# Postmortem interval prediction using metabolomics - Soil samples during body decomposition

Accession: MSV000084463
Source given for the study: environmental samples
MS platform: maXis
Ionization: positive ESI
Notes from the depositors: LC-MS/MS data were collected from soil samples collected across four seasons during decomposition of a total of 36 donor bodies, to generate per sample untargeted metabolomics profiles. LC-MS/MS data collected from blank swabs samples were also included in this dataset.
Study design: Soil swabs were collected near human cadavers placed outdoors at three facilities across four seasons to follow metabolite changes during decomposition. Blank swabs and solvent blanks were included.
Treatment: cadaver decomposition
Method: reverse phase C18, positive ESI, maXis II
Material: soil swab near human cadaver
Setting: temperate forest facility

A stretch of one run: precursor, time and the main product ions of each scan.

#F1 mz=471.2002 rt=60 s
383.0581 : 0.043
357.2144 : 0.053
338.1091 : 0.149
337.2141 : 0.044
337.1032 : 1.000
337.0223 : 0.046
261.1143 : 0.132
205.0250 : 0.045
196.0301 : 0.085
157.0828 : 0.044

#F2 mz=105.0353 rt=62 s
105.0334 : 1.000
104.1065 : 0.104

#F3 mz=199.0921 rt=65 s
199.0947 : 1.000
181.0724 : 0.143
174.9633 : 0.110
155.0628 : 0.180
139.0747 : 0.146
123.0267 : 0.165
113.0754 : 0.122
105.0323 : 0.296
99.0355 : 0.107
85.0668 : 0.195

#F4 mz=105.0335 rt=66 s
105.1086 : 0.052
105.0652 : 0.049
105.0318 : 1.000
105.0142 : 0.158
105.0043 : 0.120
104.9522 : 0.144

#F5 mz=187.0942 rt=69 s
169.0842 : 0.374
169.0632 : 1.000
169.0169 : 0.626
168.1059 : 0.555
168.0779 : 0.505
125.0606 : 0.606
123.0705 : 0.323

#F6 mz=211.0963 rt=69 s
205.0339 : 0.073
177.0462 : 0.075
154.0883 : 0.110
150.0580 : 0.075
149.0619 : 1.000
149.0184 : 0.072
143.9971 : 0.081
109.1019 : 0.067
106.0124 : 0.118
105.0307 : 0.276

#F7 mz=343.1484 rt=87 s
184.0955 : 0.073
183.0955 : 0.658
183.0486 : 0.094
181.0789 : 0.134
165.0882 : 0.099
165.0696 : 0.091
164.0785 : 0.217
163.0751 : 1.000
163.0318 : 0.085
105.0314 : 0.195

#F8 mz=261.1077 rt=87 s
243.1599 : 1.000
238.8922 : 0.828
225.1158 : 0.625
218.0289 : 0.625
217.0602 : 0.406
188.9634 : 0.437
143.1077 : 0.859

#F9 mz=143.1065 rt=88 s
143.1032 : 1.000
125.0989 : 0.175
124.9540 : 0.077
122.0185 : 0.075
113.9576 : 0.066
108.0848 : 0.100
107.0865 : 0.123
97.1028 : 0.193
81.0741 : 0.134

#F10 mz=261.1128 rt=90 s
258.2771 : 0.382
221.1489 : 0.636
219.0224 : 0.618
191.0490 : 1.000

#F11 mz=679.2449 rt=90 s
367.1391 : 0.026
366.1437 : 0.188
366.0907 : 0.043
365.1355 : 1.000
339.1094 : 0.025
338.1096 : 0.127
337.1013 : 0.388
336.9279 : 0.024
173.0491 : 0.024
164.0907 : 0.022

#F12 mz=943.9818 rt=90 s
943.9950 : 1.000
712.9559 : 0.108
665.3347 : 0.122
576.8774 : 0.113
559.0391 : 0.093
386.0979 : 0.119
357.2225 : 0.097
356.9223 : 0.124
337.2141 : 0.097
311.0254 : 0.161

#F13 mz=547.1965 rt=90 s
409.0095 : 0.039
377.1093 : 0.060
339.1234 : 0.055
339.0730 : 0.037
338.0995 : 0.154
337.1057 : 1.000
336.9774 : 0.043
261.1019 : 0.051
233.0815 : 0.203
166.9848 : 0.036

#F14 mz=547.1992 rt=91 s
407.0612 : 0.045
338.1025 : 0.216
338.0341 : 0.042
337.1031 : 1.000
336.9829 : 0.055
321.9058 : 0.036
257.0760 : 0.038
236.0211 : 0.054
233.0751 : 0.360
232.1229 : 0.038

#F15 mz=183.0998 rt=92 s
183.0984 : 1.000
177.9841 : 0.033
177.9610 : 0.048
160.9927 : 0.035
159.9719 : 0.164
159.9450 : 0.027
140.0780 : 0.029
113.9606 : 0.041
112.9267 : 0.044
101.0524 : 0.042

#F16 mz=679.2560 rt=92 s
367.1261 : 0.040
366.1369 : 0.223
366.0787 : 0.033
366.0461 : 0.032
365.9823 : 0.042
365.1319 : 1.000
365.0224 : 0.038
338.1053 : 0.085
338.0641 : 0.025
337.1039 : 0.699

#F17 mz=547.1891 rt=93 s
499.2969 : 0.034
341.0979 : 0.036
338.1030 : 0.171
338.0410 : 0.031
337.1059 : 1.000
337.0626 : 0.242
234.0957 : 0.038
234.0806 : 0.037
233.0697 : 0.036
107.1200 : 0.033

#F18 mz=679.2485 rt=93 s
636.9587 : 0.028
367.1173 : 0.035
366.1325 : 0.276
366.0378 : 0.037
365.1382 : 1.000
339.1003 : 0.031
338.1068 : 0.146
337.0994 : 0.655
243.1010 : 0.034
163.0773 : 0.021

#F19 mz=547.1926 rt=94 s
525.3574 : 0.030
511.1444 : 0.029
338.1067 : 0.149
337.1032 : 1.000
285.0430 : 0.029
284.9957 : 0.029
261.1076 : 0.033
247.9288 : 0.038
234.0804 : 0.055
233.0779 : 0.102

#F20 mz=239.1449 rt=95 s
223.1289 : 0.283
182.9754 : 0.158
180.9993 : 0.279
177.0532 : 0.204
164.1005 : 0.267
163.0781 : 1.000
163.0472 : 0.242
109.1062 : 0.329

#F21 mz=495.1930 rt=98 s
339.1155 : 0.055
338.1069 : 0.332
338.0399 : 0.061
337.1008 : 1.000
337.0453 : 0.100
295.1026 : 0.054
267.1324 : 0.049
265.0593 : 0.051
180.0361 : 0.047
85.0681 : 0.067

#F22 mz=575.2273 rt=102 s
399.0539 : 0.097
366.1410 : 0.310
366.0457 : 0.115
365.1279 : 1.000
338.0837 : 0.235
337.1039 : 0.916
337.0517 : 0.111
262.1144 : 0.093
261.1072 : 0.231
163.1357 : 0.095

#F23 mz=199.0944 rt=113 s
199.0912 : 1.000
196.9948 : 0.072
183.1038 : 0.200
183.0084 : 0.064
181.0411 : 0.089
155.0878 : 0.036
121.0661 : 0.136

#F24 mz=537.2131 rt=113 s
535.1837 : 0.082
366.1474 : 0.036
365.1424 : 0.039
339.0972 : 0.032
338.1118 : 0.161
338.0975 : 0.174
337.1029 : 1.000
226.1119 : 0.040
225.1172 : 0.085
223.0956 : 0.129

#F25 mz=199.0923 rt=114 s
199.0921 : 1.000
183.1040 : 0.136
181.0776 : 0.217
165.0835 : 0.117
157.0753 : 0.125
105.0311 : 0.171
95.0782 : 0.155

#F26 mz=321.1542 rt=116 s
319.1356 : 0.191
306.9872 : 0.050
303.1403 : 1.000
249.1485 : 0.174
214.9939 : 0.220
205.9843 : 0.145
149.0670 : 0.286

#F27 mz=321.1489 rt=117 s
321.1515 : 1.000
319.2308 : 0.222
319.2068 : 0.310
319.1381 : 0.498
304.1272 : 0.165
304.0828 : 0.368
303.1429 : 0.437
277.1151 : 0.226
243.0564 : 0.257
130.0538 : 0.119

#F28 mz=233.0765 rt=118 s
233.0732 : 1.000
214.0840 : 0.045
197.0081 : 0.048
193.0933 : 0.035
183.1015 : 0.031
119.9185 : 0.051
105.0352 : 0.058

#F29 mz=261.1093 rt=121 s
243.1217 : 0.784
242.1033 : 0.319
239.1573 : 0.319
217.1204 : 1.000
185.0893 : 0.465
175.1500 : 0.388
167.0706 : 0.543
161.0930 : 0.457
154.0985 : 0.414
127.0684 : 0.577

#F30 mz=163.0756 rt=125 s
163.0779 : 1.000
105.0353 : 0.140

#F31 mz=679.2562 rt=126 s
367.1393 : 0.022
367.1084 : 0.024
366.1357 : 0.186
365.1338 : 1.000
338.0992 : 0.081
337.0989 : 0.395

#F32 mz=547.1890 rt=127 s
365.1224 : 0.054
338.1108 : 0.109
337.1041 : 1.000
337.0422 : 0.030
337.0155 : 0.030
303.0709 : 0.037
299.8944 : 0.046
235.0828 : 0.030
234.0756 : 0.046
233.0775 : 0.165

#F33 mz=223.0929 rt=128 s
207.1081 : 0.723
206.0774 : 0.692
204.0612 : 0.846
202.9824 : 1.000
194.0897 : 0.800
181.1233 : 0.677
162.0003 : 0.739
136.1193 : 0.692
136.1042 : 0.631
108.0827 : 0.739

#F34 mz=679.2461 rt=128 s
367.1387 : 0.025
366.1367 : 0.182
365.1351 : 1.000
339.0813 : 0.020
338.1132 : 0.098
337.1020 : 0.506

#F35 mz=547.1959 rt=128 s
339.1154 : 0.035
338.1096 : 0.159
337.9669 : 0.037
337.1029 : 1.000
303.0871 : 0.040
283.1449 : 0.066
233.0766 : 0.104
233.0254 : 0.036
225.0763 : 0.031
217.0592 : 0.037

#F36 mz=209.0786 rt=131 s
209.0767 : 1.000
194.0581 : 0.204
193.9712 : 0.055
179.0394 : 0.060
178.0644 : 0.156
169.1104 : 0.056
153.0876 : 0.055
149.0660 : 0.130
149.0447 : 0.060
105.0263 : 0.174

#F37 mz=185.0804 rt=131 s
181.0130 : 0.228
170.0604 : 1.000
170.0425 : 0.254
167.1000 : 0.218
167.0374 : 0.254
153.0481 : 0.378
126.0640 : 0.290
125.0610 : 0.223
123.0509 : 0.518
75.0246 : 0.306

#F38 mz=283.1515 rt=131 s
283.1514 : 1.000
265.2485 : 0.364
265.1411 : 0.263
261.0609 : 0.215
247.2338 : 0.396
219.2141 : 0.206
209.1966 : 0.215
198.0242 : 0.215
171.1324 : 0.263
115.0735 : 0.260

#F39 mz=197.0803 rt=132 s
197.0771 : 1.000
181.0806 : 0.140
180.1080 : 0.055
180.0795 : 0.084
179.0721 : 0.112
152.0227 : 0.056
151.0327 : 0.273
125.0565 : 0.191
110.0303 : 0.047
99.0269 : 0.053

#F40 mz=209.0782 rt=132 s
209.0770 : 1.000
194.0496 : 0.110
179.0372 : 0.083
167.1120 : 0.053
164.0748 : 0.082
162.0035 : 0.060
151.1154 : 0.083
149.0609 : 0.099
109.1042 : 0.065
105.0337 : 0.049

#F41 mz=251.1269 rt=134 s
251.1230 : 1.000
234.0637 : 0.023
231.0594 : 0.031
210.0270 : 0.027
191.0715 : 0.051
191.0357 : 0.021
177.0380 : 0.025
176.0637 : 0.041
163.0741 : 0.042
123.0436 : 0.028

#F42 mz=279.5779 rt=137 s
263.2365 : 0.699
261.1206 : 0.771
244.0238 : 0.723
238.9783 : 0.699
229.0022 : 0.879
192.0308 : 0.832
189.1578 : 0.855
189.0120 : 1.000
119.0886 : 0.843
103.0397 : 0.687

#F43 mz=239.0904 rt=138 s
233.0392 : 0.132
221.1082 : 0.465
179.0709 : 0.341
166.0943 : 0.582
163.0718 : 1.000
163.0314 : 0.481
157.0627 : 0.395
123.1124 : 0.551
111.0806 : 0.458
88.0416 : 0.357

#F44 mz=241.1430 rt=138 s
241.1424 : 1.000
223.0963 : 0.116
207.1380 : 0.080
206.0898 : 0.125
205.0168 : 0.130
170.0628 : 0.132
164.0692 : 0.146
161.0966 : 0.087
143.1062 : 0.095
107.0818 : 0.097

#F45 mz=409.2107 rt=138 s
391.1902 : 1.000
390.1263 : 0.462
321.1968 : 0.380
291.0404 : 0.614
267.0804 : 0.393
261.1865 : 0.428
242.0415 : 0.386
239.0860 : 0.338
211.0962 : 0.476
207.0557 : 0.345

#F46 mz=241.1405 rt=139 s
241.1399 : 1.000
225.1191 : 0.080
224.1395 : 0.133
223.1385 : 0.071
213.1119 : 0.097
207.1098 : 0.106
174.0494 : 0.081
164.0825 : 0.083
163.0670 : 0.069
135.0831 : 0.087

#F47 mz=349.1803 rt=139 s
333.1436 : 1.000
315.1071 : 0.741
311.1225 : 0.574
299.0487 : 0.593
260.0840 : 0.574
255.0947 : 0.593
185.0385 : 0.593
167.0760 : 0.916
153.0581 : 0.620
87.0449 : 0.648

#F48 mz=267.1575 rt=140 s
265.1298 : 0.705
249.0248 : 0.722
248.2063 : 1.000
229.0571 : 0.623
221.1592 : 0.722
218.0648 : 0.673
189.1014 : 0.951
179.9739 : 0.918
173.0976 : 0.755
159.0782 : 0.541

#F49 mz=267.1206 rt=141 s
267.1172 : 1.000
265.2710 : 0.116
265.1280 : 0.149
251.1973 : 0.114
249.1217 : 0.256
245.0586 : 0.149
219.0566 : 0.120
218.0780 : 0.118
201.0524 : 0.123
186.0838 : 0.129

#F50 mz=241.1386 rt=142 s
241.1378 : 1.000
223.1008 : 0.112
207.1297 : 0.078
207.0642 : 0.108
196.1101 : 0.093
195.0767 : 0.112
183.0782 : 0.087
181.0133 : 0.117
101.0607 : 0.101
95.0493 : 0.090

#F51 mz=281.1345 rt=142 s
281.1373 : 1.000
265.1997 : 0.108
263.1610 : 0.135
262.1508 : 0.096
259.0300 : 0.084
258.9772 : 0.080
247.2422 : 0.080
213.1113 : 0.096
181.0805 : 0.077
124.0827 : 0.089

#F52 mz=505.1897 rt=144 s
337.1032 : 0.530
307.0621 : 0.523
289.1101 : 0.473
289.0926 : 0.480
247.0955 : 0.507
233.0863 : 0.510
199.0994 : 0.480
181.0837 : 1.000
163.0562 : 0.530
145.0525 : 0.642

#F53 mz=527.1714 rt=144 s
527.1714 : 1.000
465.1758 : 0.110
338.1018 : 0.238
337.1021 : 0.169
337.0829 : 0.186
283.1529 : 0.091
283.0638 : 0.095
281.1331 : 0.142
251.1372 : 0.119
207.1363 : 0.097

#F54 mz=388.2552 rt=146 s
372.2246 : 0.349
371.2166 : 1.000
371.1271 : 0.239
366.9511 : 0.257
287.0751 : 0.272
265.1696 : 0.263
225.1436 : 0.330
207.1311 : 0.260
177.1156 : 0.385
133.0833 : 0.278

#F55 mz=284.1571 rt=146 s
284.1545 : 0.681
266.1302 : 0.235
265.2507 : 0.253
265.1445 : 1.000
265.1180 : 0.202
247.2406 : 0.213
199.0955 : 0.188
185.1602 : 0.155
167.1467 : 0.202
139.1048 : 0.159

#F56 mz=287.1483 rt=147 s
285.2067 : 0.214
269.1474 : 0.367
213.1114 : 1.000
213.0794 : 0.279
213.0449 : 0.208
211.0956 : 0.191
195.1025 : 0.234
195.0803 : 0.256
193.0787 : 0.313
167.0652 : 0.863

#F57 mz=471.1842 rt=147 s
471.1809 : 1.000
303.0682 : 0.102
285.1584 : 0.096
283.1433 : 0.088
234.0741 : 0.087
210.0991 : 0.085
191.0348 : 0.084
183.0653 : 0.113
161.0977 : 0.083
160.9853 : 0.081

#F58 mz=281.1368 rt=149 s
281.1362 : 1.000
279.2434 : 0.050
279.1304 : 0.081
267.0381 : 0.045
265.1386 : 0.136
251.1257 : 0.047
245.2143 : 0.048
215.0690 : 0.046
195.1724 : 0.046
183.1002 : 0.084

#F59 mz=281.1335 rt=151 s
281.1335 : 1.000
279.1095 : 0.072
265.1195 : 0.178
247.2342 : 0.073
223.2464 : 0.073
213.1787 : 0.071
199.0964 : 0.086
197.0146 : 0.078
195.1645 : 0.084
125.0998 : 0.067

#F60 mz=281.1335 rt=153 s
281.1358 : 1.000
265.1380 : 0.226
227.2038 : 0.137
209.1686 : 0.109
204.0427 : 0.105
195.1695 : 0.102
185.1424 : 0.109
153.1204 : 0.182
123.0788 : 0.106
97.1012 : 0.170

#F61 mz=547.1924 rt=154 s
365.1420 : 0.054
339.1239 : 0.049
338.1088 : 0.305
337.1042 : 1.000
305.1422 : 0.040
302.0641 : 0.049
286.1045 : 0.034
262.1159 : 0.042
261.1028 : 0.040
233.0773 : 0.199

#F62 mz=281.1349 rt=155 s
281.1361 : 1.000
265.2545 : 0.115
261.0666 : 0.099
205.1421 : 0.099
165.0760 : 0.079
165.0540 : 0.083
150.0948 : 0.113
119.1553 : 0.094
97.0959 : 0.080
97.0642 : 0.079

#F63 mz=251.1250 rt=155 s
251.1212 : 1.000
233.0590 : 0.112
232.1254 : 0.217
214.1224 : 0.139
170.1086 : 0.124
158.0887 : 0.120
140.0849 : 0.145
121.1016 : 0.141
113.0597 : 0.168
96.0598 : 0.149

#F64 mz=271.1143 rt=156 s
271.1115 : 1.000
265.0262 : 0.086
253.1494 : 0.083
252.0590 : 0.122
251.1311 : 0.070
247.0258 : 0.397
221.0512 : 0.065
196.1128 : 0.059
193.1156 : 0.057
129.0920 : 0.061

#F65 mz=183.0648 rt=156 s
183.0619 : 1.000
167.0961 : 0.059
165.0970 : 0.054
156.0743 : 0.061
155.0720 : 0.291
140.0454 : 0.102
123.0435 : 0.291
107.0065 : 0.055
96.0540 : 0.066
95.0458 : 0.107

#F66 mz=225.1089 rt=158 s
225.1084 : 1.000
217.1175 : 0.083
209.1091 : 0.077
208.1402 : 0.092
207.1313 : 0.115
150.9990 : 0.084
149.0828 : 0.065
143.1083 : 0.065
135.0741 : 0.092
125.1030 : 0.077

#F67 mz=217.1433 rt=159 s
217.1423 : 1.000
201.1071 : 0.126
197.0144 : 0.101
196.0237 : 0.085
186.9755 : 0.089
175.0226 : 0.105
155.1098 : 0.147
110.9725 : 0.085
105.0270 : 0.126
97.0978 : 0.130

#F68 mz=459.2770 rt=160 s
459.2737 : 1.000
371.1322 : 0.143
327.2145 : 0.139
270.0842 : 0.137
261.1002 : 0.141
239.1464 : 0.149
177.1165 : 0.168
135.0959 : 0.147
89.0616 : 0.202
87.0440 : 0.139

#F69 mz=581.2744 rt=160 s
365.1344 : 0.041
338.0901 : 0.159
337.1016 : 0.731
323.1302 : 0.062
268.1575 : 0.149
267.1539 : 1.000
265.1393 : 0.125
265.1032 : 0.109
249.1070 : 0.121
219.0753 : 0.042

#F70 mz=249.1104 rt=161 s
249.1080 : 1.000
231.1000 : 0.051
205.1039 : 0.026
204.0667 : 0.036
199.0801 : 0.031
189.0838 : 0.029
187.0723 : 0.124
171.0360 : 0.036
161.0847 : 0.042
159.0779 : 0.126

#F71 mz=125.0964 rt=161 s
107.0852 : 1.000
107.0240 : 0.294
106.0054 : 0.100
98.1050 : 0.289
97.1032 : 0.661
97.0799 : 0.272
83.0945 : 0.317

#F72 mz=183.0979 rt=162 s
183.0974 : 1.000
177.9795 : 0.037
159.9735 : 0.036
159.9366 : 0.051
141.9612 : 0.043
137.0540 : 0.047
123.0437 : 0.043
121.0747 : 0.039
111.9440 : 0.040
110.1007 : 0.038

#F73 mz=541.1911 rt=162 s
541.1903 : 1.000
507.0310 : 0.088
343.0963 : 0.098
338.0969 : 0.090
337.1023 : 0.240
283.1501 : 0.152
279.1244 : 0.115
243.0099 : 0.097
181.0474 : 0.106
145.0515 : 0.103

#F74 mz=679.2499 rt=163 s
367.1573 : 0.036
366.1357 : 0.266
366.0724 : 0.054
365.1326 : 1.000
365.0330 : 0.036
363.1403 : 0.023
338.1031 : 0.079
338.0658 : 0.026
337.1035 : 0.544

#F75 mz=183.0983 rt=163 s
181.0822 : 0.567
177.9500 : 0.250
165.0963 : 1.000
159.9708 : 0.400
139.1028 : 0.350
123.0399 : 0.158
120.0871 : 0.358
119.0478 : 0.458
99.9432 : 0.517
79.0573 : 0.650

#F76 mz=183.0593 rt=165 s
183.0632 : 0.710
165.0925 : 1.000
159.9641 : 0.257
159.9427 : 0.246
158.9437 : 0.228
155.0530 : 0.239
120.0458 : 0.268
119.0848 : 0.239
97.9742 : 0.254
95.0771 : 0.210

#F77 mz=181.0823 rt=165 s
181.0859 : 1.000
179.0687 : 0.115
177.9823 : 0.109
165.0859 : 0.265
163.0345 : 0.198
161.9740 : 0.120
159.0657 : 0.215
138.0379 : 0.098
123.0454 : 0.159

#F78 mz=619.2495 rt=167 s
474.1983 : 0.290
473.2069 : 0.644
365.1490 : 0.336
351.1874 : 0.268
349.1117 : 0.576
338.1115 : 0.298
311.1373 : 0.725
307.1496 : 1.000
307.1261 : 0.528
307.0789 : 0.469

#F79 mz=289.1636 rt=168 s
287.1502 : 0.516
271.1142 : 0.578
269.1234 : 0.461
253.1351 : 1.000
217.1259 : 0.867
215.0095 : 0.453
189.1158 : 0.469
127.0333 : 0.469
109.0993 : 0.555
95.0786 : 0.484

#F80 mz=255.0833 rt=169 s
253.1340 : 0.069
237.1719 : 0.119
237.1145 : 0.069
234.0073 : 0.088
193.1236 : 0.077
193.0474 : 1.000
177.0881 : 0.068
153.1622 : 0.067
149.0188 : 0.068
140.0948 : 0.069

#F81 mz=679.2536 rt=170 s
367.1623 : 0.053
367.1202 : 0.035
366.1365 : 0.312
365.1344 : 1.000
365.0750 : 0.101
338.1063 : 0.151
337.1035 : 0.539
337.0002 : 0.032
335.1263 : 0.028
249.1098 : 0.033

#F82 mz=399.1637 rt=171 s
397.1566 : 0.108
252.1357 : 0.172
251.1280 : 1.000
249.1064 : 0.125
233.1226 : 0.251
221.1145 : 0.206
219.1046 : 0.088
181.0898 : 0.101
173.1012 : 0.117
149.0505 : 0.144

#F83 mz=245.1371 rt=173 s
245.1334 : 1.000
229.1387 : 0.075
227.1282 : 0.140
193.0786 : 0.078
189.1092 : 0.093
189.0970 : 0.115
146.0816 : 0.077
127.0788 : 0.086
126.1048 : 0.085
125.0750 : 0.102

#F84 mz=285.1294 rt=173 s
285.1308 : 1.000
283.1580 : 0.274
283.1320 : 0.187
249.1423 : 0.113
167.1341 : 0.133
163.1354 : 0.139
161.0773 : 0.139
153.0260 : 0.146
151.1378 : 0.146
99.0391 : 0.182

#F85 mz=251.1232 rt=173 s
251.1263 : 1.000
249.1228 : 0.167
234.1310 : 0.158
193.0021 : 0.161
191.1067 : 0.183
174.0612 : 0.142
173.0495 : 0.167
159.0746 : 0.153
128.0510 : 0.180
95.9559 : 0.158

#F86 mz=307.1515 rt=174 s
305.0957 : 0.989
291.1193 : 1.000
289.2200 : 0.626
289.1238 : 0.692
269.0960 : 0.593
201.1202 : 0.769
167.0665 : 0.593
163.0773 : 0.626
149.0628 : 0.747
105.0340 : 0.868

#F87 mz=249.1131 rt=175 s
233.1190 : 1.000
231.0891 : 0.618
215.0278 : 0.446
213.1191 : 0.591
206.0834 : 0.627
178.0490 : 0.500
151.1168 : 0.518
145.0858 : 0.473
133.1008 : 0.454
110.1098 : 0.500

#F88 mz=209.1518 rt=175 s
191.0943 : 0.484
152.1175 : 0.341
149.0601 : 1.000
127.0520 : 0.429
125.0622 : 0.436
123.0855 : 0.397
121.1000 : 0.571
119.0719 : 0.524
105.0370 : 0.818
93.0709 : 0.532

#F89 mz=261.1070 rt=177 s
261.1054 : 1.000
250.1010 : 0.126
244.1336 : 0.139
243.1212 : 0.257
227.1631 : 0.403
190.1018 : 0.126
185.1443 : 0.124
164.1151 : 0.144
151.1144 : 0.126
109.0237 : 0.142

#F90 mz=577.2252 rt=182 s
577.2249 : 0.945
575.2037 : 0.259
365.1358 : 0.614
338.1165 : 0.161
337.0995 : 1.000
291.1142 : 0.191
267.1603 : 0.279
265.1341 : 0.353
263.1246 : 0.118
173.0915 : 0.142

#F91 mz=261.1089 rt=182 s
261.1117 : 1.000
245.1312 : 0.126
233.1114 : 0.091
227.1275 : 0.175
225.1181 : 0.081
170.1454 : 0.096
151.0307 : 0.078
139.0682 : 0.089
125.0887 : 0.102
97.0667 : 0.078

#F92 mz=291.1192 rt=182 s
291.1208 : 1.000
275.1562 : 0.072
274.1396 : 0.058
257.1375 : 0.073
257.0670 : 0.087
223.0812 : 0.075
197.0885 : 0.056
187.0792 : 0.061
176.9957 : 0.056
163.0688 : 0.068

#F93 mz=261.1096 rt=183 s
261.1116 : 1.000
227.1190 : 0.147
226.1512 : 0.095
225.1491 : 0.439
208.1422 : 0.073
207.1156 : 0.065
191.1415 : 0.056
183.1085 : 0.069
179.1420 : 0.062
125.0985 : 0.075

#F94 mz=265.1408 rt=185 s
261.1057 : 0.261
249.1505 : 0.286
249.1058 : 0.320
225.1481 : 0.278
209.1147 : 1.000
205.0830 : 0.683
179.1119 : 0.402
173.0581 : 0.299
135.0795 : 0.256
76.0328 : 0.244

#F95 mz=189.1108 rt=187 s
189.1147 : 1.000
171.0992 : 0.656
170.1175 : 0.224
135.0824 : 0.167
125.0901 : 0.180
119.0718 : 0.158
99.0864 : 0.281
99.0688 : 0.300

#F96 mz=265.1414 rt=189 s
265.1407 : 1.000
263.1229 : 0.080
249.1514 : 0.114
249.1101 : 0.270
231.1351 : 0.090
215.0018 : 0.100
206.0979 : 0.078
204.0795 : 0.104
160.0812 : 0.089
141.0555 : 0.081

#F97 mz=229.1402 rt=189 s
229.1401 : 1.000
205.0329 : 0.190
187.1134 : 0.145
173.1125 : 0.195
154.1024 : 0.168
149.0477 : 0.148
109.0933 : 0.536
105.0716 : 0.175
103.0326 : 0.165
99.0464 : 0.145

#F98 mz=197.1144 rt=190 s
197.1134 : 1.000
179.0679 : 0.078
137.0980 : 0.086
117.0723 : 0.025
108.9810 : 0.077
95.0918 : 0.101

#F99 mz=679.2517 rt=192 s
367.1909 : 0.045
367.1671 : 0.042
366.1395 : 0.250
365.2018 : 0.048
365.1325 : 1.000
363.1292 : 0.044
339.1148 : 0.032
338.1056 : 0.117
337.1049 : 0.534
335.1780 : 0.076

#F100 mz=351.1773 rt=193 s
351.1787 : 1.000
349.1998 : 0.230
349.1616 : 0.260
335.2278 : 0.065
332.1046 : 0.077
293.1246 : 0.073
269.0990 : 0.064
247.1702 : 0.064
192.1017 : 0.067
123.1196 : 0.079
